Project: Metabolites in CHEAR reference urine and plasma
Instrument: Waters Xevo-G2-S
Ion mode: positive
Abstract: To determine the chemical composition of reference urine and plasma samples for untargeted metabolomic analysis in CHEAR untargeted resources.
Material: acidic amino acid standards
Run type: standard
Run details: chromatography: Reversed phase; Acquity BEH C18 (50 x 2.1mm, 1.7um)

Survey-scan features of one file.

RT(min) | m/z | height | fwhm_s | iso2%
7.20 | 131.537 | 1.7e3 | 4 | -
7.22 | 274.054 | 3.1e3 | 11 | -
7.22 | 296.034 | 1.7e3 | 7 | -
7.22 | 128.065 | 1.5e3 | 7 | -
7.23 | 178.123 | 2.8e3 | 43 | -
7.25 | 595.375 | 3.8e3 | 5 | -
7.25 | 618.450 | 3.2e3 | 7 | -
7.25 | 706.487 | 1.6e3 | 5 | -
7.25 | 662.478 | 1.3e3 | 6 | -
7.25 | 662.453 | 1.3e3 | 4 | -
7.25 | 306.000 | 1.2e3 | 3 | -
7.25 | 239.066 | 1.2e3 | 16 | -
7.27 | 486.373 | 9.4e3 | 4 | -
7.27 | 419.274 | 4.8e3 | 6 | -
7.27 | 463.292 | 4.5e3 | 5 | -
7.27 | 375.244 | 3.4e3 | 9 | -
7.27 | 398.312 | 3.1e3 | 4 | -
7.27 | 551.361 | 2.6e3 | 8 | -
7.27 | 303.986 | 1.6e3 | 5 | -
7.27 | 112.018 | 1.4e3 | 16 | -
7.29 | 514.179 | 2.0e4 | 3 | -
7.29 | 442.347 | 8.1e3 | 6 | -
7.29 | 442.325 | 1.8e3 | 7 | -
7.29 | 551.349 | 1.7e3 | 6 | -
7.29 | 515.158 | 1.6e3 | 4 | -
7.29 | 226.951 | 1.5e3 | 20 | -
7.29 | 394.257 | 1.5e3 | 5 | -
7.29 | 507.297 | 1.5e3 | 6 | -
7.29 | 551.373 | 1.4e3 | 6 | -
7.29 | 531.387 | 1.3e3 | 4 | -
7.30 | 530.405 | 3.2e3 | 7 | -
7.30 | 172.111 | 2.3e3 | 20 | -
7.30 | 296.030 | 2.1e3 | 10 | -
7.30 | 184.982 | 1.3e3 | 22 | -
7.30 | 486.394 | 1.3e3 | 8 | -
7.32 | 501.109 | 3.6e3 | 11 | -
7.32 | 111.016 | 1.5e3 | 9 | -
7.34 | 229.136 | 3.9e3 | 11 | -
7.34 | 100.113 | 1.2e3 | 25 | -
7.35 | 167.013 | 6.1e3 | 26 | -
7.35 | 430.379 | 1.4e3 | 4 | -
7.35 | 288.921 | 1.4e3 | 13 | -
7.42 | 474.018 | 3.8e3 | 6 | -
7.42 | 290.024 | 1.9e3 | 14 | -
7.42 | 221.017 | 1.4e3 | 18 | -
7.42 | 476.024 | 1.4e3 | 10 | -
7.44 | 240.032 | 2.1e4 | 3 | -
7.44 | 242.031 | 1.3e4 | 4 | -
7.46 | 102.035 | 8.8e3 | 33 | -
7.46 | 364.341 | 5.9e3 | 7 | -
7.46 | 122.548 | 5.6e3 | 32 | -
7.46 | 408.362 | 4.4e3 | 6 | -
7.46 | 452.387 | 4.1e3 | 4 | -
7.46 | 496.417 | 2.6e3 | 4 | -
7.46 | 131.534 | 1.5e3 | 18 | -
7.46 | 438.122 | 1.4e3 | 3 | -
7.46 | 473.332 | 1.4e3 | 7 | -
7.48 | 139.988 | 4.8e3 | 58 | -
7.48 | 429.312 | 2.6e3 | 9 | -
7.48 | 341.266 | 2.4e3 | 6 | -
7.48 | 385.293 | 2.0e3 | 6 | -
7.48 | 408.344 | 1.2e3 | 9 | -
7.48 | 157.091 | 1.2e3 | 27 | -
7.48 | 237.035 | 1.1e3 | 21 | -
7.49 | 473.389 | 3.1e3 | 6 | -
7.49 | 408.367 | 2.2e3 | 9 | -
7.49 | 253.070 | 1.7e3 | 29 | -
7.51 | 280.095 | 3.1e3 | 27 | -
7.51 | 296.034 | 2.0e3 | 18 | -
7.51 | 365.202 | 1.6e3 | 4 | -
7.51 | 229.128 | 1.3e3 | 8 | -
7.53 | 363.206 | 3.1e4 | 4 | -
7.53 | 357.082 | 1.0e4 | 7 | -
7.53 | 141.983 | 1.9e3 | 43 | -
7.53 | 452.337 | 1.6e3 | 5 | -
7.53 | 422.368 | 1.5e3 | 9 | -
7.54 | 356.074 | 7.9e4 | 5 | -
7.54 | 378.355 | 9.9e3 | 13 | -
7.54 | 355.068 | 4.0e3 | 5 | -
7.56 | 172.114 | 2.5e3 | 19 | -
7.56 | 399.306 | 1.4e3 | 11 | -
7.56 | 296.019 | 1.3e3 | 9 | -
7.56 | 157.082 | 1.2e3 | 23 | -
7.56 | 355.295 | 1.2e3 | 8 | -
7.58 | 437.132 | 1.4e4 | 4 | 13
7.58 | 487.950 | 4.9e3 | 3 | -
7.58 | 437.110 | 4.8e3 | 8 | -
7.58 | 271.039 | 4.2e3 | 14 | -
7.58 | 422.385 | 2.3e3 | 17 | -
7.58 | 252.215 | 2.2e3 | 13 | -
7.59 | 509.976 | 2.2e3 | 9 | -
7.59 | 226.956 | 2.0e3 | 22 | -
7.59 | 513.988 | 1.3e3 | 4 | -
7.59 | 239.063 | 1.2e3 | 12 | -
7.61 | 510.001 | 3.6e3 | 5 | -
7.61 | 511.990 | 3.1e3 | 5 | -
7.61 | 112.020 | 2.0e3 | 39 | -
7.61 | 184.985 | 2.0e3 | 19 | -
7.61 | 253.075 | 1.2e3 | 10 | -
7.61 | 296.043 | 1.2e3 | 11 | -
7.63 | 111.021 | 3.9e3 | 37 | -
7.63 | 422.376 | 2.4e3 | 11 | -
7.63 | 439.116 | 1.7e3 | 9 | -
7.65 | 355.278 | 3.5e3 | 14 | -
7.65 | 274.037 | 1.9e3 | 13 | -
7.65 | 379.360 | 1.7e3 | 4 | -
7.66 | 378.330 | 3.3e3 | 4 | -
7.66 | 157.087 | 1.3e3 | 23 | -
7.66 | 139.997 | 1.3e3 | 10 | -
7.68 | 520.345 | 1.6e3 | 11 | -
7.68 | 311.251 | 1.3e3 | 13 | -
7.68 | 337.101 | 1.3e3 | 10 | -
7.70 | 338.333 | 2.4e3 | 8 | -
7.70 | 401.405 | 2.0e3 | 7 | -
7.70 | 131.534 | 1.8e3 | 27 | -
7.70 | 471.100 | 1.7e3 | 6 | -
7.71 | 178.123 | 3.3e3 | 35 | -
7.71 | 172.106 | 1.3e3 | 9 | -
7.73 | 539.038 | 2.9e4 | 11 | -
7.73 | 540.022 | 3.2e3 | 5 | -
7.73 | 378.351 | 3.0e3 | 6 | -
7.73 | 577.003 | 2.0e3 | 9 | -
7.73 | 541.066 | 1.8e3 | 10 | -
7.73 | 401.372 | 1.5e3 | 7 | -
7.73 | 466.406 | 1.4e3 | 4 | -
7.73 | 575.014 | 1.2e3 | 9 | -
7.73 | 171.151 | 1.2e3 | 29 | -
7.75 | 438.110 | 1.1e4 | 9 | -
7.75 | 540.050 | 6.5e3 | 10 | -
7.75 | 229.138 | 4.4e3 | 13 | -
7.75 | 239.067 | 1.7e3 | 8 | -
7.75 | 378.296 | 1.6e3 | 9 | -
7.75 | 440.092 | 1.5e3 | 9 | -
7.75 | 100.112 | 1.4e3 | 17 | -
7.77 | 537.041 | 4.3e4 | 8 | -
7.77 | 541.038 | 7.0e3 | 10 | -
7.77 | 102.034 | 5.4e3 | 7 | -
7.77 | 450.316 | 4.3e3 | 8 | -
7.77 | 440.117 | 4.0e3 | 6 | -
7.77 | 439.103 | 2.5e3 | 13 | -
7.77 | 574.994 | 1.9e3 | 10 | -
7.79 | 237.043 | 2.0e3 | 20 | -
7.80 | 360.307 | 4.5e3 | 6 | -
7.80 | 436.360 | 1.3e3 | 8 | -
7.82 | 378.358 | 1.2e3 | 10 | -
7.84 | 520.343 | 2.8e3 | 12 | -
7.85 | 368.422 | 9.7e3 | 5 | -
7.85 | 450.335 | 1.5e3 | 16 | -
7.85 | 337.097 | 1.2e3 | 14 | -
7.85 | 194.112 | 1.2e3 | 11 | -
7.87 | 708.476 | 4.7e3 | 7 | -
7.87 | 271.039 | 2.0e3 | 6 | -
7.89 | 390.035 | 5.4e3 | 6 | -
7.89 | 172.111 | 3.0e3 | 16 | -
7.89 | 178.121 | 2.9e3 | 4 | -
7.89 | 392.028 | 2.0e3 | 3 | -
7.89 | 664.444 | 1.4e3 | 5 | -
7.89 | 296.021 | 1.2e3 | 11 | -
7.90 | 103.957 | 3.5e3 | 29 | -
7.90 | 296.033 | 2.0e3 | 17 | -
7.92 | 553.398 | 7.2e3 | 3 | -
7.92 | 336.323 | 3.0e3 | 8 | -
7.92 | 252.211 | 2.6e3 | 7 | -
7.92 | 133.063 | 2.3e3 | 50 | -
7.92 | 369.293 | 2.1e3 | 6 | -
7.94 | 530.338 | 2.0e3 | 7 | -
7.94 | 566.595 | 1.8e3 | 6 | -
7.95 | 279.092 | 2.0e4 | 60 | -
7.95 | 229.140 | 5.3e3 | 8 | -
7.95 | 118.087 | 5.2e3 | 51 | -
7.95 | 121.967 | 1.9e3 | 13 | -
7.95 | 105.955 | 1.8e3 | 14 | -
7.95 | 568.468 | 1.5e3 | 4 | -
7.97 | 610.620 | 1.9e4 | 7 | -
7.97 | 610.588 | 4.9e3 | 8 | 11
7.97 | 480.424 | 2.9e3 | 4 | -
7.97 | 664.454 | 2.8e3 | 6 | -
7.97 | 252.218 | 2.7e3 | 22 | -
7.97 | 587.519 | 2.5e3 | 8 | -
7.97 | 663.480 | 1.7e3 | 7 | -
7.97 | 607.368 | 1.5e3 | 6 | -
7.97 | 388.202 | 1.3e3 | 6 | -
7.97 | 638.654 | 1.2e3 | 17 | -
7.99 | 708.504 | 2.3e4 | 6 | 13
7.99 | 144.983 | 2.2e4 | 29 | -
7.99 | 565.563 | 1.4e4 | 7 | -
7.99 | 146.981 | 1.1e4 | 27 | -
7.99 | 587.539 | 8.8e3 | 6 | 9
7.99 | 436.395 | 5.3e3 | 6 | -
7.99 | 587.504 | 1.8e3 | 11 | -
7.99 | 664.437 | 1.6e3 | 6 | -
7.99 | 239.065 | 1.2e3 | 6 | -
7.99 | 107.061 | 1.2e3 | 31 | -
8.01 | 709.549 | 2.5e3 | 5 | -
8.01 | 638.640 | 1.5e3 | 7 | -
8.01 | 551.327 | 1.2e3 | 4 | -
